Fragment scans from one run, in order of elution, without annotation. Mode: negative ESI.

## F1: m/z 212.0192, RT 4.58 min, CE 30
1. 148.112:100
2. 146.097:45
3. 141.000:29
4. 92.049:27
5. 156.011:22
6. 136.043:21

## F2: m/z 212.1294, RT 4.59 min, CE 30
1. 148.112:100
2. 146.096:50
3. 141.000:31
4. 92.049:25
5. 136.043:22
6. 156.011:20

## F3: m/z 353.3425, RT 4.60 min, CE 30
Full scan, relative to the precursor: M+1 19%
1. 353.343:100
2. 215.617:1

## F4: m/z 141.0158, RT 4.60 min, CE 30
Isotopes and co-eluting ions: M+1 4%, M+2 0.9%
1. 141.020:100
2. 73.232:60
3. 98.672:58
4. 112.889:57
5. 73.605:51

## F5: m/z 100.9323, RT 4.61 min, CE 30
1. 100.932:100
2. 99.925:73
3. 101.060:3

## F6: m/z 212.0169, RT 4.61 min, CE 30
1. 148.112:100
2. 146.096:44
3. 92.049:30
4. 141.000:30
5. 156.012:21
6. 136.043:19

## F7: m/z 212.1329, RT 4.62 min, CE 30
1. 148.112:100
2. 146.096:45
3. 92.049:30
4. 141.000:28
5. 136.043:23
6. 156.012:19

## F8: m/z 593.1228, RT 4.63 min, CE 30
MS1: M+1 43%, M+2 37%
1. 593.123:100
2. 89.042:39
3. 340.984:13
4. 431.034:8
5. 415.003:7
6. 413.022:5
7. 505.052:3
8. 163.061:3

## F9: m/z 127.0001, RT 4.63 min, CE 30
1. 121.044:100
2. 114.971:90
3. 101.116:88
4. 75.099:87
5. 117.095:86
6. 122.018:80
7. 73.998:80
8. 86.869:79
9. 113.987:79
10. 104.139:74
11. 72.021:73
12. 89.029:72
13. 74.018:71

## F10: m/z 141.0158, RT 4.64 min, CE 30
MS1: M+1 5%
1. 92.251:100
2. 81.439:97
3. 77.792:90

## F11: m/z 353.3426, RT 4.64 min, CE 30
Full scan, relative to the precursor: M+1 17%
1. 353.343:100
2. 291.987:1
3. 89.966:1
4. 154.184:1
5. 70.991:1

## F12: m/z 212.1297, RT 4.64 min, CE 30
1. 148.112:100
2. 146.097:47
3. 92.049:32
4. 141.000:32
5. 136.043:24
6. 156.011:22
7. 134.027:6

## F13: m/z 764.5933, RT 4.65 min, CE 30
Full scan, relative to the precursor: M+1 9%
1. 690.555:100
2. 78.958:60
3. 168.042:38
4. 689.555:18
5. 169.046:13
6. 687.548:9
7. 688.550:9
8. 170.047:8
9. 282.253:7
10. 80.962:7
11. 302.221:6
12. 281.249:5
13. 617.477:4

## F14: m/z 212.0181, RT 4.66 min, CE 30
1. 148.112:100
2. 146.096:43
3. 92.049:32
4. 141.000:31
5. 136.043:24
6. 156.012:23

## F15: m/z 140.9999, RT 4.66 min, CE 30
1. 75.631:100

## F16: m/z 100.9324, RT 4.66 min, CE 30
1. 100.932:100
2. 96.277:2
3. 76.499:2
4. 84.250:2

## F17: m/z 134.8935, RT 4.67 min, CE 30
1. 134.894:100
2. 99.925:2
3. 124.560:1
4. 73.511:1
5. 85.773:1

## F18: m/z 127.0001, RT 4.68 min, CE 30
1. 106.426:100
2. 88.485:95
3. 71.178:95

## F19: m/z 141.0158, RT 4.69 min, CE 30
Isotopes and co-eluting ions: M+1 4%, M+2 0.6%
1. 141.020:100
2. 90.019:28
3. 103.288:27
4. 94.297:24
5. 126.643:21

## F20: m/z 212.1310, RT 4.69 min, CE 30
1. 148.112:100
2. 146.097:43
3. 141.000:28
4. 92.049:27
5. 136.043:19
6. 156.012:19

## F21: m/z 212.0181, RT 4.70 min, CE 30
1. 148.112:100
2. 146.096:46
3. 141.000:33
4. 92.049:30
5. 136.043:22
6. 156.012:22

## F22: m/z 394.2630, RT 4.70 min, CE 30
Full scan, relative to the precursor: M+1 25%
1. 220.663:100
2. 129.329:76
3. 378.949:68
4. 302.954:66
5. 85.071:64
6. 255.450:57

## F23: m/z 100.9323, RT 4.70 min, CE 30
1. 100.932:100
2. 76.910:1

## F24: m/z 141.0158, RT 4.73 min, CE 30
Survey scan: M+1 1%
1. 141.019:100
2. 98.955:94
3. 114.008:26
4. 76.966:18

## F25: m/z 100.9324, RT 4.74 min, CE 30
1. 100.932:100
2. 99.925:83

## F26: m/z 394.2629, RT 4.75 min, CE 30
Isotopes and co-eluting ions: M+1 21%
1. 219.326:100
2. 186.743:84
3. 332.638:82
4. 181.264:80
5. 96.253:80
6. 304.543:80
7. 130.176:76
8. 98.612:73

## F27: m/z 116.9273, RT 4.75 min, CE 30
1. 116.927:100
2. 99.925:23
3. 90.008:1

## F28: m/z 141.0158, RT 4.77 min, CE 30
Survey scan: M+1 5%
1. 98.955:100
2. 76.029:55

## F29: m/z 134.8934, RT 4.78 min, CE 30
1. 134.894:100
2. 99.924:1

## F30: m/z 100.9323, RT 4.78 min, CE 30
1. 100.932:100
2. 88.453:2

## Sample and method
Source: Homo sapiens
Acquired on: Thermo Q Exactive HF hybrid Orbitrap
Study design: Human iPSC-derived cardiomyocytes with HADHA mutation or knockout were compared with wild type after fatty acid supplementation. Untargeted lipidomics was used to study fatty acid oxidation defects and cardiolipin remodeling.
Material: iPSC-derived cardiomyocytes
Method: reversed phase C18, negative mode
Mass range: lowmz
Time: 6 days
Treatment: fatty acid supplementation
Genotype: HADHA mutant
Project: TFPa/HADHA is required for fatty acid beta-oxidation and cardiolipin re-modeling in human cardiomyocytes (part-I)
